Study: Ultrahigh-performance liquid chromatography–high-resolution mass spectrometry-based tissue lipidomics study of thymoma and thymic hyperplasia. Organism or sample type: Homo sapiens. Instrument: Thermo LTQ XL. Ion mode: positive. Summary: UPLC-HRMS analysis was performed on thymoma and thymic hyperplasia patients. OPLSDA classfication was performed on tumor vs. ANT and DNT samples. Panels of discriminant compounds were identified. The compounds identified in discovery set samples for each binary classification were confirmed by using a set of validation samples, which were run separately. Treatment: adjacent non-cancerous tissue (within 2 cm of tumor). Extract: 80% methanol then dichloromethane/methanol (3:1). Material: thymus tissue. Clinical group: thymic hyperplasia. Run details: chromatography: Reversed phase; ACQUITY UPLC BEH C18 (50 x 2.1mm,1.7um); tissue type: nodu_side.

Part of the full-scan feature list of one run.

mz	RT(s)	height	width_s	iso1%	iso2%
644.529	788	1.4e4	17	-	-
122.096	790	2.1e4	84	-	-
111.091	790	1.8e4	20	-	-
1135.789	791	1.8e4	15	-	-
427.389	791	1.3e4	86	-	-
724.607	792	2.1e4	24	-	-
1134.785	793	2.5e4	18	-	-
407.332	794	3.7e4	132	-	-
198.081	794	1.2e4	17	-	-
666.565	795	1.1e4	22	-	-
384.337	797	2.1e4	20	-	-
732.581	800	8.5e4	17	12	-
189.102	800	4.8e4	161	7	-
623.644	801	2.0e4	15	56	-
422.303	802	6.2e4	185	-	-
730.600	802	1.1e4	16	-	-
130.159	803	2.1e4	55	-	-
443.395	803	1.7e4	117	-	-
827.670	805	1.5e4	23	-	-
832.620	810	2.7e4	19	44	-
436.341	810	1.9e4	68	-	-
801.656	810	1.6e4	24	29	-
103.131	812	3.7e4	113	-	-
103.123	813	3.2e4	101	-	-
457.435	813	2.0e4	80	-	-
664.587	813	1.8e4	18	42	-
656.582	813	1.7e4	12	-	-
198.078	813	1.1e4	13	-	-
639.575	815	9.1e4	15	-	-
800.654	816	3.1e4	22	-	-
628.551	817	3.9e4	15	-	-
675.676	817	1.1e4	14	50	-
630.618	819	4.5e4	12	47	10
423.306	819	1.3e4	127	-	-
338.329	819	1.2e4	21	-	-
198.079	821	1.6e4	18	-	-
853.685	822	3.5e4	16	29	-
813.644	823	6.8e4	18	-	-
814.748	823	2.3e4	19	-	-
814.618	823	1.8e4	5	-	-
199.948	823	1.2e4	8	-	-
801.668	823	1.2e4	8	-	-
813.604	824	3.7e4	14	48	-
813.569	824	3.4e4	9	-	-
426.319	824	3.2e4	15	40	-
813.816	824	2.3e4	9	57	29
852.683	825	6.6e4	18	-	-
813.577	825	3.2e4	4	-	-
813.504	825	1.2e4	18	135	-
813.465	825	1.2e4	31	73	-
814.717	827	8.5e4	15	27	5
814.620	827	3.2e4	5	-	-
826.161	827	1.9e4	14	-	-
832.655	827	1.8e4	12	118	-
203.549	827	1.2e4	13	-	-
203.424	828	2.8e4	37	16	-
198.079	828	1.9e4	7	-	-
897.635	828	1.8e4	17	50	-
813.350	828	1.3e4	6	116	-
203.675	828	1.3e4	37	-	-
883.646	828	4.4e4	15	48	-
814.862	828	1.1e4	14	-	-
851.638	829	3.7e4	14	54	-
813.558	829	2.6e4	7	-	-
813.595	829	2.3e4	10	-	-
813.849	829	1.4e4	18	-	-
199.951	829	1.3e4	14	-	-
814.024	829	1.2e4	12	67	-
813.897	829	1.2e4	9	62	-
814.853	829	1.2e4	12	49	-
816.711	830	3.0e4	14	-	-
817.694	830	2.7e4	20	18	-
813.537	830	1.8e4	16	36	-
814.770	830	1.8e4	11	-	-
814.827	830	1.4e4	9	-	-
813.484	830	1.3e4	12	162	-
756.591	831	8.8e4	15	44	-
972.733	831	5.9e4	11	60	16
813.592	831	2.9e4	6	-	-
814.621	831	1.8e4	14	53	-
813.446	831	1.1e4	9	155	-
813.777	832	3.1e4	15	34	24
813.807	832	2.4e4	15	49	31
813.528	832	1.5e4	19	-	-
813.560	833	1.9e4	6	-	-
199.948	833	1.5e4	12	-	-
814.644	834	2.9e4	16	-	-
800.653	835	2.3e4	16	-	-
787.600	835	2.1e4	8	50	-
594.581	835	1.8e4	12	40	-
892.676	836	2.7e4	13	56	-
787.723	836	2.5e4	13	41	-
787.737	836	1.9e4	11	58	-
857.629	836	1.8e4	11	46	-
813.567	836	1.8e4	7	-	-
579.589	836	1.7e4	17	-	-
788.722	836	1.5e4	4	-	-
809.650	838	5.4e4	10	41	-
196.920	838	1.6e4	13	-	-
825.622	838	1.4e4	8	49	-
813.663	839	1.0e5	7	-	-
657.586	839	6.6e4	7	24	-
730.594	839	5.1e4	13	45	-
633.506	839	4.5e4	8	40	-
649.479	839	4.0e4	8	39	-
384.356	839	3.0e4	10	-	-
384.337	839	3.0e4	23	-	-
732.580	839	2.7e4	15	-	-
768.691	839	1.6e4	9	-	-
871.622	839	1.4e4	15	47	-
1016.844	839	1.4e4	8	72	-
946.717	839	1.2e4	10	41	-
787.624	840	3.1e4	11	-	-
668.594	840	1.9e4	11	-	-
199.951	840	1.8e4	10	-	-
691.669	840	1.7e4	11	46	-
787.576	840	1.5e4	14	52	-
787.561	840	1.3e4	12	-	-
815.639	840	1.1e4	16	-	-
782.607	841	3.8e4	45	-	-
813.614	841	2.6e4	25	-	-
628.600	842	2.0e4	10	53	-
790.579	842	1.6e4	5	-	-
198.076	843	3.0e4	5	-	-
787.613	843	2.1e4	17	-	-
866.661	843	1.9e4	12	-	-
655.546	843	1.7e4	9	-	-
429.442	843	1.2e4	23	-	-
384.365	843	1.1e4	20	-	-
813.739	844	4.1e4	15	39	-
1020.878	844	2.6e4	9	50	24
1042.861	844	2.3e4	12	55	36
163.644	844	1.2e4	9	-	-
664.586	845	3.1e4	10	41	-
698.592	845	1.8e4	25	38	-
825.635	845	1.7e4	9	70	-
813.826	845	1.2e4	15	-	-
654.590	846	4.2e4	10	34	-
654.543	846	3.8e4	10	-	-
813.594	846	1.8e4	19	-	-
654.517	846	1.5e4	19	-	-
815.658	846	1.5e4	34	-	-
654.616	846	1.4e4	9	50	-
806.607	846	1.4e4	13	-	-
672.629	846	1.3e4	14	-	-
826.665	847	2.7e4	33	-	-
338.332	847	1.8e4	20	-	-
918.692	847	1.5e4	12	44	-
813.603	848	2.5e4	12	-	-
813.534	848	1.4e4	11	-	-
813.515	848	1.2e4	11	-	-
813.732	849	6.7e4	38	-	-
813.783	849	2.0e4	16	-	-
826.680	849	1.3e4	15	-	-
787.601	849	1.3e4	5	-	-
814.568	849	1.3e4	5	-	-
813.761	850	3.3e4	15	57	-
814.802	850	1.1e4	36	-	-
896.711	850	6.7e4	7	56	16
813.637	850	3.6e4	15	-	-
199.949	850	1.7e4	17	-	-
868.677	851	4.7e4	13	52	-
814.774	851	1.2e4	13	-	-
813.559	852	1.8e4	9	-	-
813.808	852	1.6e4	13	-	-
814.759	852	1.5e4	15	-	-
338.329	853	1.9e4	15	-	-
832.660	853	1.5e4	6	-	-
842.661	854	5.0e4	29	46	-
1068.875	855	2.2e4	13	88	-
845.607	855	1.8e4	49	-	-
850.630	855	1.4e4	11	-	-
800.615	856	5.2e4	8	35	-
681.608	856	3.9e4	8	-	-
1046.894	856	2.5e4	15	86	-
724.608	856	2.3e4	11	49	-
894.693	856	2.3e4	16	-	-
814.559	856	2.2e4	39	-	-
199.949	856	2.1e4	16	-	-
170.148	856	1.8e4	8	-	-
783.610	856	1.7e4	55	-	-
787.697	857	2.7e4	15	-	-
787.638	857	2.4e4	6	-	-
851.651	857	2.0e4	13	57	-
902.697	857	1.7e4	12	58	-
814.622	857	1.7e4	17	-	-
681.548	857	1.2e4	9	-	-
700.608	858	3.2e4	8	42	-
198.078	858	3.0e4	30	-	-
816.722	858	2.5e4	5	-	-
706.619	858	1.3e4	16	-	-
774.601	859	6.5e4	11	46	16
593.597	859	3.5e4	7	45	-
575.477	859	1.5e4	14	-	-
787.602	859	1.1e4	42	-	-
784.666	860	5.5e4	7	41	-
727.527	860	4.7e4	7	45	-
711.552	860	3.4e4	9	46	-
824.613	860	2.8e4	8	50	-
592.602	860	1.8e4	8	-	-
199.953	860	1.6e4	6	-	-
731.598	860	1.3e4	16	-	-
837.682	861	1.2e4	8	50	-
549.462	861	1.1e4	31	-	-
744.590	861	1.1e4	9	-	-
926.742	862	2.7e4	27	-	-
826.631	862	2.1e4	13	55	-
755.658	862	1.9e4	23	-	-
815.732	862	1.4e4	18	-	-
818.589	863	3.8e4	48	-	-
778.655	863	2.3e4	20	52	-
857.683	863	1.5e4	11	57	-
384.330	863	1.1e4	11	-	-
876.683	864	7.1e4	12	49	-
767.658	864	1.2e4	35	-	-
895.696	864	1.2e4	21	-	-
872.636	865	7.0e4	11	53	13
790.688	865	5.3e4	6	24	-
852.727	865	4.9e4	7	49	-
780.671	865	3.5e4	30	-	-
754.655	865	3.1e4	20	-	-
883.698	865	2.9e4	18	51	-
384.338	865	1.8e4	8	-	-
878.743	866	1.1e5	16	44	12
752.639	866	2.5e4	27	-	-
927.746	866	1.6e4	32	-	-
900.727	866	1.5e4	23	55	-
756.613	867	3.0e4	8	54	-
898.651	867	2.2e4	10	52	-
785.654	867	1.5e4	11	-	-
721.644	867	1.1e4	39	-	-
850.666	868	2.6e4	10	43	-
336.326	868	1.3e4	37	-	-
819.592	869	1.8e4	46	-	-
199.951	869	1.5e4	5	-	-
816.573	869	1.4e4	42	58	-
753.643	869	1.4e4	27	-	-
789.684	870	4.5e4	8	-	-
844.604	870	3.2e4	58	-	-
722.645	870	1.1e4	18	-	-
642.566	871	3.5e4	9	46	-
766.655	871	2.3e4	26	-	-
909.714	872	9.8e4	12	46	13
802.664	872	2.0e4	5	-	-
823.664	872	2.0e4	8	48	-
833.706	872	1.7e4	34	-	-
792.670	872	1.7e4	27	-	-
801.637	872	1.5e4	9	69	-
730.592	872	1.4e4	8	-	-
848.639	872	1.1e4	8	-	-
100.531	872	2.5e4	6	-	-
198.077	872	2.3e4	12	-	-
616.601	872	1.1e4	6	-	-
910.746	873	5.7e4	15	40	13
925.687	873	2.3e4	17	68	-
384.336	873	2.3e4	25	25	-
696.613	873	2.2e4	10	51	-
801.656	873	1.9e4	10	-	-
780.634	873	1.7e4	39	-	-
870.620	873	1.7e4	18	-	-
812.697	873	1.4e4	6	-	-
428.336	873	1.2e4	59	-	-
871.643	873	1.1e4	9	-	-
802.721	873	1.1e4	7	-	-
829.687	874	3.7e4	18	37	29
776.652	874	2.6e4	10	48	-
885.735	874	1.8e4	17	-	-
384.367	874	1.1e4	59	-	-
694.597	875	6.3e4	12	36	-
789.672	875	3.8e4	12	22	-
935.729	875	3.3e4	19	65	-
722.628	875	1.3e4	11	-	-
789.547	875	1.3e4	65	-	-
931.778	876	9.3e4	20	-	-
904.715	876	6.9e4	9	53	21
614.571	876	2.1e4	14	-	-
666.602	876	2.1e4	14	-	-
908.732	876	1.9e4	14	-	-
804.673	876	1.2e4	17	-	-
834.636	877	7.5e4	8	48	17
645.542	877	1.7e4	6	37	-
959.809	877	1.5e4	21	-	-
720.614	877	1.1e4	19	-	-
680.482	878	9.7e4	36	41	10
708.511	878	3.1e4	31	-	-
790.579	878	1.4e4	11	-	-
802.668	879	3.7e4	6	-	-
876.727	879	1.6e4	18	64	-
936.759	879	1.3e4	15	73	-
758.606	880	1.1e5	8	38	10
808.621	880	6.9e4	8	53	-
834.717	880	6.4e4	21	52	-
784.621	880	4.6e4	15	59	10
677.691	880	3.4e4	6	51	-
812.542	880	1.7e4	24	-	-
130.159	880	1.6e4	25	-	-
822.680	880	1.3e4	17	-	-
1015.972	880	1.3e4	6	80	-
854.742	881	3.5e4	6	46	-
760.644	881	2.8e4	11	43	-
734.615	881	1.2e4	9	-	-
120.044	881	1.2e4	31	-	-
989.955	882	1.7e4	6	63	-
1136.803	882	1.4e4	6	60	-
951.703	882	1.3e4	22	63	-
940.796	882	1.1e4	14	-	-
828.685	883	8.4e4	18	-	-
881.762	883	4.3e4	7	17	-
758.626	883	4.2e4	8	55	-
651.676	883	3.7e4	6	41	-
798.681	883	2.5e4	6	-	-
958.806	883	2.2e4	19	-	-
914.778	883	1.9e4	14	-	-
956.790	883	1.8e4	16	-	-
709.514	883	1.7e4	26	-	-
598.576	883	1.6e4	31	-	-
859.697	883	1.2e4	12	63	-
810.637	884	5.2e4	7	56	14
658.648	884	1.7e4	8	62	-
685.617	884	9.7e4	13	-	-
902.743	884	5.7e4	18	48	-
684.627	884	1.5e4	6	-	-
954.775	885	1.4e4	33	-	-
223.149	885	1.3e4	39	-	-
630.618	886	2.5e4	12	55	-
920.710	886	1.6e4	7	-	-
663.454	886	1.6e4	29	58	-
928.758	887	5.6e4	52	60	-
384.336	887	2.7e4	19	26	-
860.635	887	2.2e4	11	51	-
693.686	887	2.2e4	6	39	-
806.686	887	2.2e4	45	-	-
934.804	887	2.0e4	6	62	-
670.611	887	1.9e4	14	-	-
885.732	887	1.6e4	6	-	-
781.674	887	1.6e4	31	-	-
214.090	887	1.3e4	35	-	-
890.769	887	1.2e4	10	-	-
844.678	888	5.3e4	10	50	17
815.633	888	2.6e4	8	-	-
815.768	888	2.5e4	5	-	-
818.662	888	1.8e4	6	-	-
894.692	889	4.5e4	8	45	-
816.732	889	2.8e4	7	-	-
858.716	889	2.5e4	37	-	-
837.680	890	7.2e4	7	44	-
203.928	890	1.8e4	9	-	-
881.717	890	1.7e4	8	-	-
899.654	890	1.6e4	15	-	-
338.333	890	1.5e4	24	-	-
682.657	891	4.3e4	9	-	-
622.613	891	3.6e4	7	-	-
885.661	891	2.9e4	16	54	-
837.696	891	2.0e4	8	-	-
818.725	891	2.0e4	8	-	-
674.644	891	1.6e4	9	-	-
429.472	891	1.6e4	4	-	-
816.633	891	1.4e4	8	-	-
816.652	891	1.3e4	6	-	-
677.512	892	4.1e4	14	45	-
198.079	892	3.7e4	7	-	-
816.666	892	2.9e4	9	-	-
686.620	892	1.9e4	7	-	-
338.329	892	1.5e4	14	-	-
738.623	892	1.5e4	26	-	-
896.711	893	2.5e4	12	50	-
819.711	893	2.3e4	8	-	-
853.667	893	2.1e4	6	-	-
657.569	893	1.5e4	6	-	-
836.652	893	1.4e4	14	-	-
170.903	893	1.4e4	7	-	-
882.764	893	1.2e4	11	-	-
729.542	894	9.0e4	10	44	11
661.538	894	6.3e4	11	32	-
713.568	894	5.4e4	15	41	17
283.742	894	4.5e4	23	-	-
170.652	894	2.8e4	9	-	-
199.951	894	2.7e4	7	-	-
1070.892	894	2.7e4	18	76	-
815.625	894	1.9e4	6	-	-
764.638	894	1.7e4	34	56	-
578.504	894	1.4e4	5	-	-
859.720	894	1.4e4	41	-	-
552.484	894	1.3e4	11	-	-
551.487	894	1.2e4	14	-	-
682.638	894	5.1e4	9	40	35
682.554	894	4.2e4	7	43	-
1048.910	894	3.1e4	16	87	-
199.948	894	2.5e4	10	-	-
682.672	894	2.3e4	10	-	-
683.641	894	2.2e4	9	-	-
708.653	894	1.8e4	14	-	-
551.478	894	1.7e4	7	-	-
683.553	894	1.7e4	8	-	-
578.497	894	1.6e4	7	-	-
815.772	894	1.5e4	8	-	-
577.487	894	1.3e4	9	-	-
649.648	894	1.1e4	8	-	-
828.646	895	2.7e4	14	-	-
384.337	895	2.6e4	20	-	-
